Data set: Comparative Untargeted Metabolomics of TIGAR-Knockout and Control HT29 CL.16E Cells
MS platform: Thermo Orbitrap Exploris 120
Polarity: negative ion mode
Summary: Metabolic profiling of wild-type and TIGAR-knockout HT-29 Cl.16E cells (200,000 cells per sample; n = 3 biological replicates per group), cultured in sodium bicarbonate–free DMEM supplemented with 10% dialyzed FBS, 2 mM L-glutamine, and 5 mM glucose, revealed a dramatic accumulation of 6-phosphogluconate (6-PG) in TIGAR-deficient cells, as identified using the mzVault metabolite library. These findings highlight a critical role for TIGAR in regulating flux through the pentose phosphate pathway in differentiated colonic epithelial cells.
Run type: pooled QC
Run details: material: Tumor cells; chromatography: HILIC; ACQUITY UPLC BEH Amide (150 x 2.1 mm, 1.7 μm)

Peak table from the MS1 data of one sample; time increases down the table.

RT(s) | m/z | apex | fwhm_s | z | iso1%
475 | 717.7769 | 5.2e5 | 1 | - | -
475 | 424.8784 | 5.2e5 | 2 | - | -
475 | 271.9378 | 4.9e5 | 2 | - | -
475 | 400.8498 | 4.8e5 | 6 | - | -
475 | 147.9628 | 4.5e5 | 7 | - | -
475 | 109.9860 | 4.3e5 | 8 | - | -
475 | 843.3805 | 4.1e5 | 4 | - | -
475 | 958.6727 | 4.2e5 | 4 | - | -
475 | 874.0450 | 5.6e5 | 2 | - | -
475 | 555.8078 | 5.2e5 | 8 | - | -
475 | 190.9550 | 2.8e6 | 3 | - | -
475 | 396.8934 | 1.1e6 | 4 | - | -
475 | 540.8195 | 9.7e5 | 13 | - | -
475 | 436.8439 | 7.0e5 | 13 | - | -
475 | 670.8203 | 6.5e5 | 9 | - | -
476 | 228.9242 | 5.0e5 | 7 | - | -
476 | 449.8429 | 4.5e5 | 4 | - | -
476 | 944.3553 | 4.1e5 | 5 | - | -
476 | 434.8549 | 7.9e5 | 13 | - | -
476 | 482.8708 | 6.6e5 | 10 | - | -
476 | 754.0821 | 2.3e6 | 7 | - | -
476 | 71.0138 | 1.0e6 | 11 | - | -
476 | 567.8014 | 6.6e5 | 3 | - | -
476 | 180.9914 | 6.5e5 | 14 | - | -
476 | 560.8189 | 5.7e5 | 3 | - | -
476 | 258.9788 | 5.5e5 | 6 | - | -
476 | 694.7585 | 4.8e5 | 5 | - | -
476 | 360.8938 | 4.4e5 | 9 | - | -
476 | 96.9883 | 8.0e5 | 12 | - | -
476 | 860.3810 | 6.5e5 | 2 | - | -
476 | 873.7116 | 6.4e5 | 2 | - | -
477 | 686.2764 | 1.8e6 | 7 | - | -
477 | 106.9863 | 1.2e6 | 1 | - | -
477 | 270.9425 | 1.0e6 | 11 | - | -
477 | 783.7482 | 8.3e5 | 2 | - | -
477 | 376.8974 | 8.1e5 | 8 | - | -
477 | 803.0690 | 7.4e5 | 2 | - | -
477 | 81.9910 | 7.2e5 | 2 | - | -
477 | 714.7539 | 6.5e5 | 6 | - | -
477 | 331.8937 | 5.0e5 | 11 | - | -
477 | 699.7723 | 1.3e6 | 6 | - | -
477 | 429.8793 | 8.9e5 | 9 | - | -
477 | 817.3975 | 4.2e5 | 3 | - | -
477 | 134.9731 | 1.9e6 | 11 | - | -
477 | 507.8354 | 1.4e6 | 9 | - | -
477 | 156.9550 | 1.4e6 | 9 | - | -
477 | 296.9079 | 5.8e5 | 9 | - | -
477 | 218.9863 | 5.8e5 | 8 | - | -
477 | 661.7719 | 5.1e5 | 7 | - | -
477 | 898.7052 | 4.7e5 | 6 | - | -
477 | 295.4053 | 4.5e5 | 7 | - | -
478 | 336.9004 | 1.4e6 | 10 | - | -
478 | 246.9424 | 1.0e6 | 7 | - | -
478 | 805.7366 | 8.2e5 | 4 | - | -
478 | 1001.3317 | 7.6e5 | 3 | - | -
478 | 474.8476 | 7.1e5 | 8 | - | -
478 | 454.3515 | 4.7e5 | 2 | - | -
478 | 1037.1550 | 4.5e5 | 6 | - | -
478 | 727.7514 | 4.2e5 | 6 | - | -
478 | 190.9550 | 3.1e6 | 3 | - | -
478 | 864.7173 | 2.5e6 | 9 | 1 | 13
478 | 505.8480 | 2.3e6 | 9 | - | -
478 | 154.9474 | 2.0e6 | 2 | - | -
478 | 571.8201 | 1.5e6 | 6 | - | -
478 | 547.8280 | 1.4e6 | 8 | - | -
478 | 204.9706 | 1.2e6 | 12 | - | -
478 | 698.2725 | 1.1e6 | 5 | - | -
478 | 310.9350 | 1.1e6 | 10 | - | -
478 | 269.9278 | 1.0e6 | 11 | - | -
478 | 751.2545 | 9.8e5 | 6 | - | -
478 | 878.7110 | 8.5e5 | 6 | - | -
478 | 611.8123 | 8.1e5 | 6 | - | -
478 | 824.2329 | 6.5e5 | 4 | - | -
478 | 203.0821 | 6.4e5 | 11 | - | -
478 | 759.7574 | 5.8e5 | 7 | - | -
478 | 484.8499 | 5.5e5 | 9 | - | -
478 | 910.2009 | 5.3e5 | 5 | - | -
478 | 334.8826 | 4.8e5 | 9 | - | -
478 | 718.2687 | 1.1e6 | 6 | - | -
478 | 145.9836 | 1.0e6 | 12 | - | -
478 | 164.9643 | 6.6e5 | 9 | - | -
478 | 641.7765 | 6.5e5 | 9 | - | -
478 | 114.9363 | 6.3e5 | 15 | - | -
478 | 237.9322 | 5.3e5 | 9 | - | -
478 | 427.8784 | 5.3e5 | 8 | - | -
478 | 190.9436 | 4.1e5 | 9 | - | -
478 | 838.0554 | 1.8e6 | 4 | - | -
478 | 613.2980 | 1.6e6 | 8 | - | -
478 | 895.3678 | 1.6e6 | 6 | - | -
478 | 873.3773 | 1.5e6 | 6 | - | -
478 | 825.2268 | 1.2e6 | 3 | - | -
478 | 966.0107 | 9.8e5 | 4 | - | -
478 | 944.0202 | 9.7e5 | 8 | - | -
478 | 931.0236 | 7.1e5 | 4 | - | -
478 | 270.9287 | 6.7e5 | 11 | - | -
478 | 909.0340 | 6.3e5 | 7 | - | -
478 | 272.9217 | 5.6e5 | 10 | - | -
478 | 522.8634 | 5.5e5 | 9 | - | -
478 | 608.7899 | 5.4e5 | 8 | - | -
478 | 860.7166 | 5.4e5 | 4 | - | -
